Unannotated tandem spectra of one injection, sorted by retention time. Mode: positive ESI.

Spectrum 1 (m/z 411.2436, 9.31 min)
<182.1047, 100>
<238.1677, 52>
<239.1710, 7>
<331.1195, 4>
<333.1352, 5>
<335.1145, 5>
<349.1302, 5>
<361.1303, 6>
<363.1096, 5>
<363.1460, 7>
<377.1253, 6>
<377.1616, 7>
<379.1409, 10>
<380.1361, 5>
<393.1567, 8>
<395.1359, 6>
<395.1724, 7>
<397.1516, 4>

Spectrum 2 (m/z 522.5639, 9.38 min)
<174.1162, 59>
<261.1735, 27>
<398.1834, 25>
<421.1883, 36>
<423.1676, 75>
<424.1628, 28>
<425.1832, 100>
<426.1786, 55>
<441.1783, 73>
<465.1783, 29>
<475.1623, 29>
<489.1421, 26>
<489.1783, 35>
<497.2048, 28>
<499.1844, 26>
<505.1736, 30>
<505.2104, 26>
<507.1890, 39>

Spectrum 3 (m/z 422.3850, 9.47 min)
<343.1196, 51>
<345.1354, 56>
<361.1304, 47>
<373.1305, 55>
<375.1096, 58>
<375.1462, 84>
<389.1253, 54>
<389.1618, 80>
<391.1411, 58>
<392.1363, 49>
<393.1205, 56>
<393.1570, 59>
<403.1776, 51>
<405.1567, 90>
<405.1933, 50>
<407.1361, 67>
<407.1724, 100>
<413.1466, 48>

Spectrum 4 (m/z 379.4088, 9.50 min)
<285.1137, 49>
<291.1357, 57>
<301.1088, 46>
<301.1451, 48>
<303.1245, 74>
<317.1403, 62>
<331.1195, 67>
<335.1508, 51>
<345.1352, 51>
<347.1146, 48>
<347.1510, 62>
<348.1462, 63>
<349.1302, 59>
<350.1256, 48>
<351.1571, 88>
<361.1302, 67>
<361.1667, 64>
<363.1459, 100>

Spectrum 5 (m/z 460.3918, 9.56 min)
<230.1430, 25>
<334.2760, 29>
<391.1410, 15>
<395.1357, 15>
<395.1724, 15>
<406.2975, 100>
<407.3009, 23>
<409.1156, 15>
<409.1517, 26>
<411.1309, 20>
<411.1673, 18>
<423.1673, 28>
<424.3081, 16>
<425.1466, 25>
<425.1831, 23>
<427.1621, 23>
<441.1779, 21>
<443.1573, 22>

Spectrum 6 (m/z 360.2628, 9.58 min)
<155.1076, 17>
<160.1341, 47>
<187.1340, 87>
<188.1373, 10>
<193.1235, 18>
<225.1498, 87>
<226.1532, 12>
<228.1608, 21>
<246.1714, 33>
<281.1038, 8>
<283.1192, 8>
<307.2285, 18>
<325.1302, 11>
<327.1458, 9>
<342.2658, 15>
<343.1409, 8>
<343.1560, 9>
<358.2397, 100>

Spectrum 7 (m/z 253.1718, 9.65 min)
<161.0719, 83>
<189.0670, 20>
<193.0983, 14>
<221.0934, 100>
<222.0968, 20>

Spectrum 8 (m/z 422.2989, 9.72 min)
<329.1403, 44>
<343.1197, 43>
<343.1560, 44>
<345.1354, 47>
<373.1304, 55>
<375.1462, 68>
<389.1255, 45>
<389.1365, 57>
<389.1618, 80>
<391.1411, 69>
<393.1205, 46>
<393.1568, 54>
<403.1410, 46>
<403.1775, 47>
<405.1568, 100>
<405.1931, 43>
<407.1361, 61>
<407.1723, 79>

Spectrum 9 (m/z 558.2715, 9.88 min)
<186.1286, 69>
<395.1726, 77>
<430.1736, 49>
<451.1626, 66>
<451.1990, 100>
<453.2146, 51>
<483.1891, 67>
<497.2051, 64>
<498.2366, 51>
<507.1530, 46>
<507.1889, 47>
<521.2047, 47>
<523.1838, 50>
<525.1636, 58>
<525.1994, 54>
<541.1945, 58>
<541.2311, 50>
<556.2424, 43>

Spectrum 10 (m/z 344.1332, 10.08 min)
<161.1199, 9>
<322.2395, 100>

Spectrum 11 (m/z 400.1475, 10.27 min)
<307.1194, 44>
<321.1351, 71>
<325.1300, 46>
<335.1144, 61>
<339.1458, 54>
<349.1302, 81>
<351.1459, 62>
<353.1252, 59>
<353.1614, 46>
<363.1459, 56>
<365.1617, 77>
<367.1408, 100>
<367.1772, 62>
<381.1566, 77>
<381.1929, 44>
<383.1359, 43>
<383.1721, 67>
<385.1516, 73>

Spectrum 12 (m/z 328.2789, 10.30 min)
<158.1185, 100>
<164.1254, 17>
<167.0714, 17>
<176.1292, 30>
<233.1185, 13>
<235.0979, 13>
<247.0979, 18>
<249.1135, 19>
<251.0929, 13>
<253.1086, 16>
<263.0929, 18>
<263.1294, 18>
<267.1243, 15>
<277.1089, 21>
<279.1244, 22>
<281.1401, 17>
<295.1195, 18>
<311.2235, 33>

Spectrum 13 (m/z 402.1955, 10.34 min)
<309.1351, 49>
<323.1143, 65>
<323.1507, 51>
<325.1300, 44>
<333.1353, 56>
<335.1143, 44>
<337.1302, 77>
<351.1095, 45>
<351.1459, 100>
<353.1251, 98>
<355.1408, 79>
<365.1617, 96>
<367.1408, 79>
<367.1772, 75>
<369.1200, 45>
<369.1565, 84>
<383.1724, 86>
<385.1516, 85>

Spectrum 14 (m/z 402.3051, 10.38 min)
<323.1144, 10>
<323.1508, 11>
<325.1302, 10>
<333.1353, 8>
<335.1146, 10>
<337.1301, 15>
<351.1460, 19>
<353.1252, 20>
<353.1614, 9>
<355.1410, 16>
<365.1617, 13>
<367.1410, 11>
<367.1774, 11>
<369.1566, 16>
<383.1723, 14>
<385.1516, 16>
<387.1671, 9>
<402.3026, 100>

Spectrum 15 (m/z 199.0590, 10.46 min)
<149.0606, 7>
<163.1127, 9>
<165.0920, 3>
<167.0713, 100>
<168.0746, 10>

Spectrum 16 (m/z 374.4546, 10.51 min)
<160.1341, 30>
<187.1340, 13>
<193.1235, 21>
<225.1498, 100>
<226.1532, 12>
<268.2286, 38>
<281.1035, 7>
<295.1195, 10>
<307.2286, 14>
<323.1142, 10>
<325.1300, 14>
<339.1459, 12>
<340.2866, 55>
<341.2899, 17>
<342.2659, 11>
<345.1354, 9>
<357.1564, 9>
<359.1510, 9>

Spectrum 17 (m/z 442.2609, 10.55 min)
<175.1339, 45>
<233.1761, 28>
<363.1461, 17>
<377.1253, 17>
<377.1618, 16>
<391.1410, 23>
<393.1567, 25>
<395.1360, 22>
<395.1723, 18>
<407.1724, 22>
<409.1517, 37>
<409.1881, 25>
<423.1674, 24>
<425.1831, 34>
<425.3134, 100>
<426.3167, 23>
<427.1623, 24>
<427.1989, 15>

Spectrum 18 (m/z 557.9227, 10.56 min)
<313.2756, 100>
<314.2788, 18>
<331.2863, 21>
<491.1939, 14>
<493.1733, 13>
<507.1890, 27>
<509.1681, 18>
<509.2043, 17>
<511.1840, 15>
<521.2048, 20>
<523.1840, 23>
<523.2203, 23>
<525.1996, 23>
<539.1790, 14>
<539.2151, 21>
<541.1945, 21>
<541.2313, 17>
<543.2104, 15>

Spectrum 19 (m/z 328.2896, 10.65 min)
<186.1500, 31>
<288.2914, 100>
<289.2948, 17>

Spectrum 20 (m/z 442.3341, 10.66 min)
<289.2948, 100>
<363.1459, 16>
<377.1252, 17>
<377.1616, 18>
<391.1410, 21>
<391.1775, 16>
<393.1566, 25>
<395.1360, 20>
<395.1723, 20>
<407.1724, 24>
<409.1517, 38>
<409.1880, 27>
<423.1674, 22>
<425.1466, 14>
<425.1830, 30>
<425.3133, 24>
<427.1623, 22>
<427.1986, 17>

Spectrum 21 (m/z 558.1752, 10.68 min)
<313.2755, 100>
<314.2788, 18>
<331.2862, 24>
<493.1731, 13>
<507.1889, 18>
<509.1682, 15>
<509.2043, 12>
<511.1840, 14>
<521.2044, 14>
<523.1840, 14>
<523.2203, 14>
<525.1999, 18>
<525.2357, 11>
<539.1787, 10>
<539.2153, 17>
<541.1944, 16>
<541.2310, 14>
<543.2104, 12>

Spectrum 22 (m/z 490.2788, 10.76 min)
<172.1342, 100>
<421.1519, 44>
<423.1673, 41>
<439.1622, 67>
<441.1777, 54>
<443.1725, 44>
<453.1780, 60>
<453.2145, 36>
<455.1574, 39>
<455.1938, 65>
<457.1882, 36>
<461.1471, 34>
<461.1828, 40>
<471.1889, 50>
<473.1834, 41>
<473.2042, 36>
<475.1990, 65>
<490.2745, 43>

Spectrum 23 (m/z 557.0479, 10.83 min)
<289.2978, 15>
<313.2756, 100>
<314.2789, 18>
<317.1515, 17>
<331.2862, 23>
<507.1887, 14>
<509.1680, 9>
<509.2044, 10>
<511.1838, 8>
<521.2048, 11>
<521.2412, 9>
<523.1840, 12>
<523.2205, 13>
<525.1998, 11>
<539.2155, 12>
<539.2913, 8>
<541.1948, 10>
<541.2309, 12>

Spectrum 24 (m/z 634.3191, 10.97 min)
<427.1987, 48>
<440.2309, 48>
<441.1783, 36>
<444.2256, 75>
<453.1783, 72>
<453.2148, 62>
<459.2914, 93>
<472.2207, 100>
<479.1943, 71>
<479.2306, 45>
<484.2209, 58>
<491.3177, 78>
<498.1647, 63>
<512.2161, 33>
<518.2266, 40>
<526.2316, 54>
<542.2263, 42>
<602.3506, 46>

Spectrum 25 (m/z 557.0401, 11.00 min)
<313.2756, 100>
<314.2789, 16>
<331.2862, 24>
<491.1939, 10>
<505.2096, 9>
<507.1889, 17>
<507.2251, 10>
<509.1685, 12>
<509.2046, 14>
<511.1838, 9>
<521.2048, 15>
<523.1841, 16>
<523.2203, 19>
<525.1997, 14>
<539.2154, 17>
<539.2515, 10>
<541.1948, 13>
<541.2311, 15>

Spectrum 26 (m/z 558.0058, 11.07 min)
<313.2755, 100>
<314.2789, 21>
<331.2862, 24>
<465.1784, 17>
<507.1890, 22>
<507.2250, 17>
<509.1684, 16>
<509.2044, 20>
<511.1840, 18>
<521.2047, 18>
<523.2205, 25>
<525.1997, 21>
<525.2362, 13>
<539.2155, 22>
<539.2517, 16>
<541.1947, 19>
<541.2310, 22>
<543.2104, 14>

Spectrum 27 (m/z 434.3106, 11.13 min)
<201.1351, 4>
<217.1964, 3>
<235.2071, 6>
<267.2335, 6>
<299.2599, 5>
<385.1516, 3>
<387.1461, 3>
<387.1826, 3>
<401.1618, 4>
<402.2696, 100>
<403.1776, 4>
<403.2730, 24>
<404.2657, 4>
<405.1568, 5>
<417.1932, 4>
<419.1725, 5>
<419.2090, 4>
<425.1833, 3>

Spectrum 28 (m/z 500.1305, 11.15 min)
<175.1339, 28>
<233.1761, 27>
<291.2183, 15>
<402.2697, 24>
<449.1831, 20>
<451.1625, 19>
<451.1988, 16>
<453.1781, 22>
<463.1989, 16>
<465.1783, 12>
<465.2145, 18>
<467.1938, 23>
<481.2096, 21>
<483.1888, 20>
<483.2252, 15>
<483.3554, 100>
<484.3589, 27>
<485.2045, 18>

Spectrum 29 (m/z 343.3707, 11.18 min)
<158.1616, 13>
<240.2336, 33>
<241.2369, 6>
<296.1696, 4>
<316.3228, 100>
<317.3261, 4>

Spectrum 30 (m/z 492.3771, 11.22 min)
<164.1196, 54>
<302.3072, 100>
<411.1675, 55>
<437.2198, 45>
<441.1782, 50>
<445.1883, 53>
<459.1677, 44>
<459.2040, 57>
<460.2206, 36>
<461.1832, 42>
<463.1627, 33>
<463.1989, 40>
<474.3454, 48>
<475.1989, 46>
<475.2353, 37>
<477.1783, 49>
<477.2148, 80>
<486.2365, 69>

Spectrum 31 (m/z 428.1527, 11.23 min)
<214.1111, 36>
<349.1302, 18>
<349.1667, 20>
<353.1616, 21>
<363.1459, 25>
<363.1823, 19>
<377.1617, 41>
<379.1409, 35>
<379.1773, 32>
<381.1566, 39>
<391.1774, 22>
<393.1931, 26>
<395.1723, 40>
<409.1880, 32>
<411.1673, 32>
<411.2036, 30>
<413.1829, 30>
<426.2056, 100>

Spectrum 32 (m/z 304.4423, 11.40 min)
<152.1510, 23>
<198.0819, 100>
<212.2385, 37>
<213.2419, 4>
<254.1450, 100>

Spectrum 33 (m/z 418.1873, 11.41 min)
<152.1508, 13>
<212.2386, 23>
<304.2950, 24>
<304.2979, 42>
<304.3017, 100>
<304.3057, 33>
<305.3051, 7>
<337.1300, 4>
<339.1458, 5>
<341.1616, 5>
<349.1666, 4>
<367.1409, 7>
<367.1772, 5>
<369.1565, 10>
<389.1619, 5>
<399.1671, 5>
<401.1831, 4>
<403.1774, 5>

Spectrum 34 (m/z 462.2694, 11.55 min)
<215.1508, 5>
<263.2385, 4>
<295.2649, 6>
<327.2914, 4>
<407.1726, 4>
<411.1674, 9>
<413.1830, 5>
<415.1775, 4>
<425.2196, 5>
<429.1934, 5>
<430.3011, 100>
<431.3045, 27>
<432.2969, 4>
<433.1883, 4>
<443.1938, 5>
<445.1884, 4>
<445.2247, 4>
<447.2040, 6>

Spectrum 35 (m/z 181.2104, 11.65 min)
<153.1283, 4>
<163.1127, 100>
<164.1161, 12>

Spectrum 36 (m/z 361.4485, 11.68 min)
<155.1076, 35>
<163.1127, 88>
<173.1182, 18>
<181.1234, 87>
<187.1340, 100>
<188.1373, 14>
<195.1391, 26>
<203.1290, 22>
<227.1655, 24>
<277.2179, 50>
<291.2336, 13>
<301.1200, 13>
<309.2442, 28>
<311.1509, 11>
<313.1301, 12>
<313.1452, 11>
<331.1559, 17>
<345.1717, 14>

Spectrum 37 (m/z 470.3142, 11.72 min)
<317.1515, 100>
<391.1775, 40>
<405.1567, 43>
<407.1725, 38>
<414.2148, 42>
<419.1725, 62>
<421.1517, 46>
<421.1883, 77>
<423.1675, 98>
<423.2038, 59>
<433.2248, 39>
<435.2038, 50>
<437.1832, 70>
<437.2195, 53>
<451.1990, 78>
<453.2145, 77>
<455.1938, 63>
<455.2303, 44>

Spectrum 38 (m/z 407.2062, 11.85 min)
<172.1706, 100>
<331.1559, 8>
<343.1559, 6>
<345.1352, 7>
<357.1717, 7>
<359.1510, 10>
<359.1874, 9>
<361.1667, 7>
<373.1667, 7>
<375.1824, 12>
<377.1617, 13>
<389.1980, 8>
<391.1774, 11>
<391.2137, 8>
<393.1930, 8>
<405.1543, 8>
<405.1906, 11>
<407.2065, 13>

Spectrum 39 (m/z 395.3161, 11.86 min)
<172.1706, 100>
<319.1559, 20>
<331.1559, 19>
<333.1716, 22>
<345.1716, 35>
<347.1509, 33>
<347.1873, 22>
<349.1667, 20>
<361.1666, 28>
<361.2030, 22>
<363.1459, 20>
<363.1823, 41>
<365.1616, 29>
<377.1980, 32>
<379.1774, 35>
<379.2137, 22>
<381.1930, 23>
<393.1542, 19>

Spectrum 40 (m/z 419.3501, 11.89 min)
<369.1566, 32>
<371.1511, 15>
<371.1723, 20>
<371.1874, 17>
<381.1929, 20>
<383.1724, 21>
<387.1825, 21>
<387.2413, 100>
<388.2446, 23>
<389.1618, 22>
<400.2354, 15>
<403.1777, 21>
<403.2138, 20>
<405.1931, 18>
<407.1725, 19>
<407.2089, 20>
<416.2304, 33>
<417.1909, 20>

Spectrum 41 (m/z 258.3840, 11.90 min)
<163.1491, 7>
<165.1284, 6>
<173.1335, 7>
<175.1128, 5>
<180.1757, 16>
<181.1597, 6>
<193.1234, 18>
<207.1392, 7>
<208.1708, 21>
<211.1341, 6>
<225.1498, 9>
<226.1815, 100>
<227.1848, 13>
<229.1448, 15>

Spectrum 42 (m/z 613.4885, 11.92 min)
<204.7986, 10>
<208.1708, 13>
<226.1815, 100>
<306.6951, 11>
<563.2159, 9>
<563.2521, 10>
<565.2315, 13>
<565.2673, 8>
<567.2107, 6>
<567.2468, 7>
<577.2676, 8>
<579.2473, 8>
<579.2834, 9>
<581.2265, 6>
<581.2624, 8>
<595.2423, 6>
<595.2786, 7>
<597.2576, 10>

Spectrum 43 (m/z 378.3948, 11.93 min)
<226.1815, 100>
<299.1658, 19>
<301.1452, 19>
<303.1608, 29>
<317.1403, 27>
<317.1764, 22>
<319.1559, 22>
<327.1609, 22>
<329.1401, 21>
<329.1765, 24>
<331.1559, 36>
<345.1717, 46>
<347.1510, 28>
<347.1873, 19>
<349.1666, 27>
<361.1665, 18>
<361.2030, 23>
<363.1823, 33>

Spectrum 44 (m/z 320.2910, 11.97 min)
<179.1077, 3>
<185.1183, 4>
<189.0921, 6>
<203.1290, 16>
<207.1028, 30>
<208.1062, 4>
<211.1342, 12>
<225.1135, 38>
<226.1168, 5>
<239.1292, 100>
<240.1326, 16>
<243.1605, 48>
<244.1639, 7>
<253.1450, 4>
<257.1399, 5>
<271.1556, 30>
<272.1590, 4>
<273.1866, 5>

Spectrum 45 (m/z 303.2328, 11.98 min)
<153.0919, 5>
<161.0971, 17>
<179.1077, 24>
<185.1183, 12>
<189.0921, 28>
<193.1234, 5>
<203.1290, 53>
<207.1028, 100>
<208.1062, 12>
<211.1341, 32>
<225.1134, 60>
<226.1168, 10>
<239.1292, 52>
<240.1326, 37>
<243.1605, 19>
<257.1399, 8>
<271.1556, 35>
<273.1865, 7>

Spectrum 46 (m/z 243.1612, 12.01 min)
<151.1127, 17>
<153.1283, 31>
<163.1127, 80>
<164.1161, 17>
<165.1284, 11>
<173.0971, 32>
<179.1077, 11>
<181.1234, 100>
<182.1267, 14>
<183.1390, 34>
<191.1078, 74>
<192.1111, 15>
<193.1234, 10>
<207.1028, 8>
<209.1185, 31>
<211.1342, 9>
<227.1292, 23>
<229.1448, 7>

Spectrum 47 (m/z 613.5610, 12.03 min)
<163.1127, 47>
<207.1027, 17>
<227.1292, 30>
<233.1761, 16>
<291.2183, 17>
<563.2161, 18>
<563.2518, 25>
<565.2316, 33>
<565.2673, 21>
<567.2469, 23>
<577.2679, 23>
<579.2469, 22>
<579.2836, 27>
<581.2626, 23>
<595.2415, 18>
<595.2783, 20>
<597.2584, 21>
<599.4396, 100>

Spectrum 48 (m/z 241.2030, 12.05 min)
<149.0970, 6>
<153.1283, 34>
<155.0865, 5>
<163.1127, 93>
<164.1161, 15>
<165.1284, 7>
<173.0971, 36>
<179.1077, 4>
<181.1234, 92>
<182.1268, 12>
<183.1391, 6>
<191.1078, 100>
<192.1112, 13>
<193.1235, 6>
<207.1392, 4>
<209.1185, 43>
<210.1218, 5>
<227.1292, 32>

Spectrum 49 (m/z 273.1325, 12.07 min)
<153.1283, 9>
<163.1127, 43>
<164.1161, 7>
<165.0920, 6>
<173.0971, 17>
<181.1234, 66>
<182.1267, 8>
<189.1285, 8>
<191.1078, 95>
<192.1111, 16>
<207.1392, 10>
<209.1185, 71>
<210.1218, 9>
<225.1135, 10>
<227.1291, 100>
<228.1325, 13>
<239.1656, 8>
<241.1448, 8>

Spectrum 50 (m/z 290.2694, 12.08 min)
<163.1127, 46>
<165.0920, 9>
<173.0971, 8>
<178.1317, 8>
<181.1234, 10>
<191.1078, 28>
<207.1392, 7>
<209.1184, 50>
<210.1218, 8>
<210.1582, 6>
<225.1136, 6>
<227.1291, 100>
<228.1324, 9>
<239.1655, 10>
<241.1448, 49>
<273.1864, 6>
<288.2703, 22>
<288.2914, 8>

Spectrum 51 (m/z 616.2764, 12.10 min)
<163.1127, 8>
<175.1339, 24>
<199.8145, 10>
<209.1184, 18>
<227.1291, 19>
<233.1761, 27>
<291.2183, 18>
<308.2341, 7>
<349.2605, 18>
<407.3025, 8>
<565.2309, 9>
<567.2469, 11>
<569.2267, 7>
<579.2840, 7>
<599.2741, 7>
<599.4395, 100>
<600.4430, 34>
<601.4454, 8>

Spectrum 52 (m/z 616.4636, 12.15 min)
<175.1339, 13>
<199.8146, 6>
<233.1761, 14>
<291.2183, 12>
<349.2603, 8>
<425.2194, 6>
<430.2459, 7>
<449.2192, 9>
<456.2624, 6>
<565.2307, 9>
<565.2679, 9>
<567.2474, 10>
<567.2823, 6>
<597.2577, 7>
<599.2730, 6>
<599.4396, 64>
<600.4430, 20>
<616.4665, 100>

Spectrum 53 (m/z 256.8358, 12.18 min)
<159.1178, 6>
<161.1334, 37>
<177.1284, 11>
<177.1648, 5>
<179.1441, 60>
<180.1475, 5>
<189.1285, 19>
<191.1805, 12>
<197.1548, 10>
<201.1650, 6>
<205.1235, 5>
<207.1392, 100>
<208.1425, 16>
<219.1756, 11>
<225.1499, 14>
<237.1863, 10>
<239.1655, 9>
<243.1605, 10>

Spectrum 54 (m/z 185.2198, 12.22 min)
<153.0919, 100>
<176.9699, 23>

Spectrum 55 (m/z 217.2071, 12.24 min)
<153.0919, 77>
<154.0953, 8>
<157.1232, 16>
<167.1076, 3>
<171.1026, 4>
<185.1183, 32>
<186.1217, 4>
<203.1290, 100>
<204.1324, 7>

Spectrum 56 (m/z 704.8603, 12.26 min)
<176.1683, 9>
<234.8467, 3>
<264.2515, 4>
<510.4907, 8>
<528.5015, 100>
<529.5051, 34>
<530.5089, 5>
<686.5238, 12>
<687.5264, 4>

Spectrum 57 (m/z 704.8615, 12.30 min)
<176.1683, 10>
<381.1930, 9>
<397.1880, 9>
<421.2248, 9>
<428.2305, 19>
<435.2404, 10>
<437.2197, 14>
<439.2354, 9>
<449.2198, 10>
<458.2414, 14>
<465.2511, 8>
<466.2467, 9>
<482.2779, 8>
<510.4909, 8>
<528.5016, 100>
<529.5051, 35>
<530.5084, 6>
<686.5238, 12>

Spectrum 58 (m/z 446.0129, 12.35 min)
<363.1822, 36>
<365.1613, 37>
<367.1771, 46>
<377.1982, 36>
<379.2137, 40>
<395.1723, 83>
<395.2088, 100>
<397.1880, 97>
<399.1824, 32>
<409.2243, 45>
<411.2399, 35>
<412.2715, 41>
<413.1983, 42>
<427.1986, 33>
<427.2350, 43>
<429.2142, 36>
<431.2087, 32>
<444.3861, 98>

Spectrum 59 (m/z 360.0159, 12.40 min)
<166.0590, 42>
<253.1449, 13>
<261.1500, 44>
<275.2022, 10>
<284.2237, 23>
<285.1713, 15>
<291.1971, 18>
<293.1764, 100>
<294.1798, 22>
<307.2287, 10>
<309.1714, 10>
<309.2077, 14>
<311.1872, 29>
<325.2028, 23>
<325.2391, 11>
<326.2345, 53>
<333.1829, 72>
<352.2350, 13>

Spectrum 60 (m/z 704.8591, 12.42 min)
<176.1682, 9>
<234.8467, 4>
<264.2514, 4>
<284.2236, 3>
<510.4907, 8>
<528.4803, 3>
<528.5015, 100>
<529.5050, 37>
<530.5081, 7>
<686.5236, 11>
<687.5268, 4>

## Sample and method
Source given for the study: environmental samples
Extract: PPL solid-phase extraction
Method: laboratory 23
Material: algae extract 45% in marine DOM
Study: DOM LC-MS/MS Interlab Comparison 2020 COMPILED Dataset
